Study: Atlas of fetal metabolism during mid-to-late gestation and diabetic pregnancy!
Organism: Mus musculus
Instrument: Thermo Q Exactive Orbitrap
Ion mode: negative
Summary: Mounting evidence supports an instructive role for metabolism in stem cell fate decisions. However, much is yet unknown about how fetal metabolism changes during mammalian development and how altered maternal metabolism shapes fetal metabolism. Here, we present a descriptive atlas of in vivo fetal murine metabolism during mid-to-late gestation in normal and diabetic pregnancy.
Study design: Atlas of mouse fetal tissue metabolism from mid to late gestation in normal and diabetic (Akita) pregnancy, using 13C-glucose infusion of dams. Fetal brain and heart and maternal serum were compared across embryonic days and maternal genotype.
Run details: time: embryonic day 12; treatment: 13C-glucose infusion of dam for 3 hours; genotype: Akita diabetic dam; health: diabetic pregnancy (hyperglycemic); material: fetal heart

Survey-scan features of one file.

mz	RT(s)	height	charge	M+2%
134.9597	1121	1.7e4	-	-
178.9327	1124	1.6e5	-	-
187.9330	1124	1.2e5	-	-
472.8067	1124	1.2e5	-	-
554.7517	1124	9.0e4	-	-
440.8011	1124	8.5e4	-	-
116.9707	1124	5.5e4	-	-
266.9129	1124	4.8e4	-	-
368.8407	1124	4.4e4	-	-
570.7259	1128	8.2e4	-	-
488.7806	1128	8.1e4	-	-
328.8481	1128	7.7e4	-	-
532.7702	1128	7.5e4	-	-
182.9554	1128	7.0e4	-	-
116.9524	1128	6.5e4	-	-
388.8507	1128	5.9e4	-	-
410.8326	1128	5.4e4	-	-
450.7865	1128	4.7e4	-	-
692.6641	1128	4.0e4	-	-
488.8062	1128	3.5e4	-	-
344.8610	1128	3.2e4	-	-
282.9023	1128	2.3e4	-	-
238.8882	1128	1.7e4	-	-
464.7619	1131	2.1e5	1	25
116.9446	1131	1.8e5	-	-
222.9227	1131	1.2e5	-	-
548.7442	1131	8.9e4	-	-
244.9307	1131	8.6e4	-	-
182.9371	1131	7.6e4	-	-
426.8066	1131	7.1e4	-	-
504.7540	1131	5.9e4	-	-
384.8144	1131	4.5e4	-	-
138.9343	1131	3.9e4	-	-
138.9591	1131	3.9e4	-	-
670.6821	1131	3.8e4	-	-
160.9719	1131	3.6e4	-	-
180.9507	1131	3.4e4	-	-
456.7754	1131	3.4e4	-	-
648.7001	1131	3.1e4	-	-
163.9354	1131	2.8e4	-	-
125.0028	1131	2.8e4	-	-
550.7424	1131	2.5e4	-	-
198.9613	1131	2.2e4	-	-
632.7260	1131	2.1e4	-	-
626.6917	1131	2.0e4	-	-
428.8043	1131	1.9e4	-	-
220.9249	1131	1.8e4	-	-
161.9561	1135	1.4e5	-	-
404.8245	1135	1.2e5	-	-
586.6997	1135	6.9e4	-	-
158.9488	1135	6.6e4	-	-
203.9070	1135	6.4e4	-	-
269.8793	1135	6.3e4	-	-
72.9616	1135	5.7e4	-	-
306.8664	1135	5.0e4	-	-
284.8847	1135	4.5e4	-	-
504.7805	1135	4.5e4	-	-
686.6554	1135	4.2e4	-	-
106.9923	1135	4.1e4	-	-
194.9479	1135	3.7e4	-	-
526.7617	1135	3.4e4	-	-
220.8499	1135	3.1e4	-	-
830.5760	1135	2.7e4	-	-
846.5485	1135	2.5e4	-	-
198.9129	1135	2.4e4	-	-
366.8684	1135	2.3e4	-	-
180.9876	1135	2.1e4	-	-
642.6653	1135	1.8e4	-	-
125.9583	1135	1.7e4	-	-
420.7986	1138	2.1e5	-	-
398.7905	1138	1.9e5	-	-
116.9710	1138	1.9e5	-	-
480.7359	1138	1.6e5	-	-
238.8967	1138	1.3e5	-	-
116.9918	1138	1.3e5	-	-
141.9721	1138	1.3e5	-	-
115.9741	1138	1.3e5	-	-
442.7805	1138	1.2e5	-	-
116.9537	1138	1.2e5	-	-
564.7181	1138	9.6e4	-	-
177.9301	1138	9.4e4	-	-
382.8426	1138	8.2e4	-	-
422.7966	1138	7.2e4	-	-
182.9557	1138	7.1e4	-	-
285.8531	1138	6.9e4	-	-
134.9686	1138	6.5e4	-	-
159.0050	1138	6.3e4	-	-
72.9745	1138	5.7e4	-	-
400.7885	1138	5.5e4	-	-
602.6740	1138	5.3e4	-	-
138.9570	1138	5.1e4	-	-
183.0285	1138	4.8e4	-	-
160.9430	1138	4.8e4	-	-
520.7282	1138	4.5e4	-	-
194.9065	1138	4.3e4	-	-
98.9470	1138	4.1e4	-	-
72.9848	1138	4.1e4	-	-
444.7782	1138	4.0e4	-	-
100.9631	1138	4.0e4	-	-
161.0025	1138	4.0e4	-	-
642.6920	1138	3.7e4	-	-
566.7162	1138	3.7e4	-	-
119.0002	1138	3.7e4	-	-
664.6737	1138	3.7e4	-	-
360.8349	1138	3.6e4	-	-
240.8565	1138	3.6e4	-	-
159.9640	1138	3.5e4	-	-
416.7626	1138	3.4e4	-	-
97.9635	1138	3.2e4	-	-
224.8824	1138	3.2e4	-	-
138.9833	1138	3.2e4	-	-
604.6718	1138	3.0e4	-	-
198.9337	1138	2.9e4	-	-
626.7179	1138	2.9e4	-	-
182.9028	1138	2.8e4	-	-
553.7267	1138	2.6e4	-	-
406.8225	1138	2.5e4	-	-
141.9533	1138	2.5e4	-	-
786.6109	1138	2.4e4	-	-
154.9345	1138	2.4e4	-	-
202.9002	1138	2.4e4	-	-
604.7361	1138	2.4e4	-	-
724.6110	1138	2.3e4	-	-
160.8935	1138	2.3e4	-	-
154.8925	1138	2.3e4	-	-
984.4609	1138	2.2e4	-	-
138.9900	1138	1.9e4	-	-
503.7486	1138	1.7e4	-	-
139.9918	1138	1.6e4	-	-
158.9686	1138	1.5e4	-	-
213.1849	1138	1.4e4	-	-
172.9246	1142	2.3e5	-	-
254.8709	1142	1.9e5	-	-
116.9437	1142	1.9e5	-	-
116.9547	1142	1.2e5	-	-
458.7549	1142	1.2e5	-	-
116.9623	1142	1.1e5	-	-
300.8585	1142	9.1e4	-	-
398.8164	1142	8.8e4	-	-
242.8941	1142	7.6e4	-	-
580.6923	1142	7.3e4	-	-
294.8248	1142	7.0e4	-	-
520.7540	1142	6.9e4	-	-
160.9253	1142	5.9e4	-	-
542.7361	1142	5.6e4	-	-
256.8691	1142	4.8e4	-	-
460.7529	1142	4.7e4	-	-
174.9228	1142	4.4e4	-	-
160.9546	1142	3.8e4	-	-
116.9492	1142	3.7e4	-	-
360.8607	1142	3.4e4	-	-
862.5227	1142	2.9e4	-	-
702.6296	1142	2.9e4	-	-
376.8087	1142	2.6e4	-	-
115.0152	1142	2.6e4	-	-
400.8145	1142	2.4e4	-	-
179.9094	1142	2.2e4	-	-
240.8950	1142	1.9e4	-	-
544.7342	1142	1.9e4	-	-
554.7261	1142	1.9e4	-	-
134.9240	1142	1.9e4	-	-
511.7351	1142	1.8e4	-	-
509.7307	1142	1.6e4	-	-
498.7724	1142	1.4e4	-	-
681.6471	1142	1.4e4	-	-
160.9756	1142	1.3e4	-	-
414.7646	1145	1.1e5	-	-
116.9242	1145	6.8e4	-	-
116.9748	1145	6.5e4	-	-
482.7339	1145	6.1e4	-	-
72.9611	1145	5.8e4	-	-
618.6475	1145	4.4e4	-	-
156.9382	1145	4.3e4	-	-
582.6911	1145	3.6e4	-	-
196.9247	1145	2.5e4	-	-
522.7519	1145	2.4e4	-	-
301.8270	1145	2.4e4	-	-
72.9516	1145	2.2e4	-	-
666.6724	1145	2.1e4	-	-
802.5855	1145	2.0e4	-	-
682.6462	1145	2.0e4	-	-
611.6912	1145	1.8e4	-	-
864.5212	1145	1.8e4	-	-
280.8492	1145	1.8e4	-	-
764.6298	1145	1.8e4	-	-
179.9281	1145	1.7e4	-	-
623.6815	1145	1.6e4	-	-
704.6265	1145	1.5e4	-	-
492.7582	1145	1.4e4	-	-
116.9718	1148	1.6e5	-	-
160.9694	1148	5.4e4	-	-
72.9750	1148	5.0e4	-	-
498.7080	1148	4.3e4	-	-
116.9647	1148	4.2e4	-	-
718.6040	1148	2.6e4	-	-
202.9168	1148	2.6e4	-	-
476.7265	1148	2.5e4	-	-
560.7077	1148	2.4e4	-	-
620.6455	1148	2.2e4	-	-
114.9788	1148	2.1e4	-	-
570.6986	1148	1.9e4	-	-
780.6043	1148	1.6e4	-	-
116.9624	1152	7.9e4	-	-
680.6478	1152	3.7e4	-	-
696.6218	1152	2.2e4	-	-
878.4967	1152	1.5e4	-	-
578.6861	1152	1.3e4	-	-
496.7099	1155	9.5e4	-	-
658.6659	1155	3.7e4	-	-
500.7451	1155	2.3e4	-	-
508.7316	1155	1.9e4	-	-
818.5589	1155	1.8e4	-	-
577.6867	1155	1.5e4	-	-
720.6663	1155	1.5e4	-	-
820.5570	1155	1.1e4	-	-
558.7098	1159	4.6e4	-	-
622.7083	1159	1.3e4	-	-
858.5120	1159	1.2e4	-	-
432.7366	1162	1.8e4	-	-
758.6206	1162	1.4e4	-	-
516.7156	1162	1.2e4	-	-
596.6662	1166	5.0e4	-	-
598.6645	1166	2.4e4	-	-
660.6639	1166	1.9e4	-	-
116.9412	1166	1.5e4	-	-
620.6747	1166	1.4e4	-	-
538.6988	1166	1.2e4	-	-
392.7835	1166	1.1e4	-	-
517.7172	1166	9.7e3	-	-
436.7725	1169	1.6e5	-	-
376.7701	1169	4.0e4	-	-
620.7104	1169	2.9e4	-	-
498.7355	1169	1.5e4	-	-
518.7332	1169	1.3e4	-	-
856.5135	1169	1.3e4	-	-
474.7286	1173	5.9e4	-	-
536.7279	1173	5.8e4	-	-
438.7702	1173	5.5e4	-	-
430.7383	1173	4.1e4	-	-
512.6834	1173	3.9e4	-	-
636.6845	1173	3.0e4	-	-
538.7259	1173	2.9e4	-	-
674.6391	1173	2.2e4	-	-
612.6397	1173	2.0e4	-	-
638.6820	1173	1.6e4	-	-
676.6385	1173	1.6e4	-	-
834.5325	1173	1.4e4	-	-
576.6811	1173	1.2e4	-	-
614.6374	1173	1.2e4	-	-
598.7285	1173	1.2e4	-	-
796.5788	1173	1.1e4	-	-
496.7523	1173	9.3e3	-	-
155.0700	1173	9.3e3	-	-
374.7721	1176	1.3e5	-	-
574.6837	1176	2.8e4	-	-
514.6816	1176	2.4e4	-	-
634.6213	1176	2.0e4	-	-
238.8839	1176	1.4e4	-	-
396.7949	1179	1.9e4	-	-
272.8370	1179	1.8e4	-	-
161.9433	1179	1.1e4	-	-
91.0293	1179	1.0e4	-	-
392.7734	1183	1.8e4	-	-
403.9215	1183	1.8e4	-	-
336.8078	1183	1.7e4	-	-
514.7091	1183	1.4e4	-	-
103.9974	1183	1.4e4	-	-
276.8944	1183	1.2e4	-	-
269.0539	1183	1.1e4	-	-
149.0593	1183	1.1e4	-	-
436.7875	1183	1.0e4	-	-
394.7735	1183	9.6e3	-	-
314.8500	1186	3.5e4	-	-
380.8212	1186	2.6e4	-	-
340.8287	1186	1.9e4	-	-
190.8906	1186	1.8e4	-	-
294.8506	1186	1.6e4	-	-
354.8180	1186	1.1e4	-	-
458.7975	1186	1.0e4	-	-
480.7783	1186	1.0e4	-	-
254.8619	1190	5.7e4	-	-
232.9042	1190	4.6e4	-	-
278.8767	1190	3.6e4	-	-
376.7988	1190	2.6e4	-	-
365.9657	1190	2.1e4	-	-
182.9799	1190	1.5e4	-	-
420.8136	1190	1.4e4	-	-
482.7611	1190	1.3e4	-	-
458.7426	1190	1.3e4	-	-
425.9035	1190	1.1e4	-	-
502.7596	1190	1.1e4	-	-
378.7997	1190	1.0e4	-	-
182.9427	1190	9.5e3	-	-
262.1440	1190	8.6e3	-	-
358.8370	1190	8.5e3	-	-
312.8294	1190	8.4e3	-	-
446.7924	1190	8.2e3	-	-
182.9547	1193	6.1e4	-	-
298.8758	1193	5.2e4	-	-
266.0099	1193	4.6e4	-	-
256.8627	1193	1.8e4	-	-
324.8549	1193	1.4e4	-	-
387.9479	1193	1.4e4	-	-
338.8441	1193	1.3e4	-	-
303.9656	1193	1.2e4	-	-
266.8921	1193	1.1e4	-	-
256.8950	1193	1.1e4	-	-
332.8644	1193	1.0e4	-	-
269.8793	1193	9.7e3	-	-
306.8664	1193	9.3e3	-	-
172.9158	1197	8.3e4	-	-
182.9359	1197	6.7e4	-	-
210.9250	1197	3.1e4	-	-
360.8245	1197	3.0e4	-	-
320.8332	1197	2.7e4	-	-
364.8475	1197	2.5e4	-	-
222.0198	1197	2.4e4	-	-
426.7945	1197	2.3e4	-	-
222.9100	1197	2.1e4	-	-
343.9580	1197	1.9e4	-	-
442.7687	1197	1.9e4	-	-
184.9893	1197	1.7e4	-	-
409.9297	1197	1.6e4	-	-
466.7873	1197	1.2e4	-	-
404.8399	1197	1.1e4	-	-
296.8553	1197	1.0e4	-	-
486.7852	1197	1.0e4	-	-
158.9360	1197	8.1e3	-	-
244.9049	1200	1.4e5	-	-
216.9301	1200	7.2e4	-	-
238.8881	1200	6.9e4	-	-
282.9022	1200	4.6e4	-	-
366.8429	1200	4.1e4	-	-
174.9168	1200	2.3e4	-	-
432.8143	1200	2.3e4	-	-
287.9918	1200	2.2e4	-	-
182.9465	1200	2.0e4	-	-
349.9918	1200	1.5e4	-	-
388.8509	1200	1.2e4	-	-
246.9031	1200	1.0e4	-	-
196.9309	1200	9.6e3	-	-
240.9209	1200	9.1e3	-	-
310.8767	1204	6.0e4	-	-
344.8509	1204	3.2e4	-	-
327.9840	1204	2.9e4	-	-
288.8946	1204	2.6e4	-	-
350.8690	1204	2.6e4	-	-
304.8595	1204	2.5e4	-	-
240.8891	1204	2.2e4	-	-
250.9178	1204	2.0e4	-	-
410.8219	1204	1.9e4	-	-
184.9512	1204	1.9e4	-	-
270.8922	1204	1.8e4	-	-
306.0022	1204	1.8e4	-	-
348.8738	1204	1.6e4	-	-
371.9743	1204	1.4e4	-	-
316.8777	1204	1.1e4	-	-
450.8142	1204	1.1e4	-	-
393.9554	1207	1.8e4	-	-
187.9331	1207	1.4e4	-	-
123.9450	1211	4.0e4	-	-
117.9272	1211	3.7e4	-	-
143.9141	1211	2.6e4	-	-
322.8702	1211	1.5e4	-	-
280.8814	1211	1.3e4	-	-
316.8913	1211	1.3e4	-	-
308.8812	1211	1.2e4	-	-
416.8403	1211	1.2e4	-	-
178.9020	1214	1.8e4	-	-
166.0604	1214	1.2e4	-	-
388.8659	1214	1.0e4	-	-
184.9523	1218	1.7e4	-	-
120.9950	1218	9.1e3	-	-
292.9074	1218	8.4e3	-	-
278.8804	1218	8.2e3	-	-
184.9294	1221	1.7e4	-	-
248.9266	1221	8.8e3	-	-
206.9486	1225	7.1e4	-	-
182.8990	1225	1.8e4	-	-
264.9076	1225	1.3e4	-	-
372.8916	1225	8.3e3	-	-
139.0498	1225	8.2e3	-	-
140.9766	1228	9.8e4	-	-
171.9588	1228	1.9e4	-	-
394.8477	1228	1.5e4	-	-
332.9000	1228	1.5e4	-	-
312.9134	1228	1.5e4	-	-
166.0603	1228	1.5e4	-	-
122.9661	1232	2.4e5	-	-
224.9145	1232	2.8e4	-	-
312.9009	1232	1.9e4	-	-
306.9209	1232	1.2e4	-	-
297.1520	1232	9.4e3	-	-
188.9380	1235	1.8e5	-	-
228.9309	1235	1.3e5	-	-
162.9589	1235	5.6e4	-	-
184.9518	1235	1.8e4	-	-
136.9606	1235	1.6e4	-	-
400.8651	1235	1.1e4	-	-
266.9284	1239	5.5e4	-	-
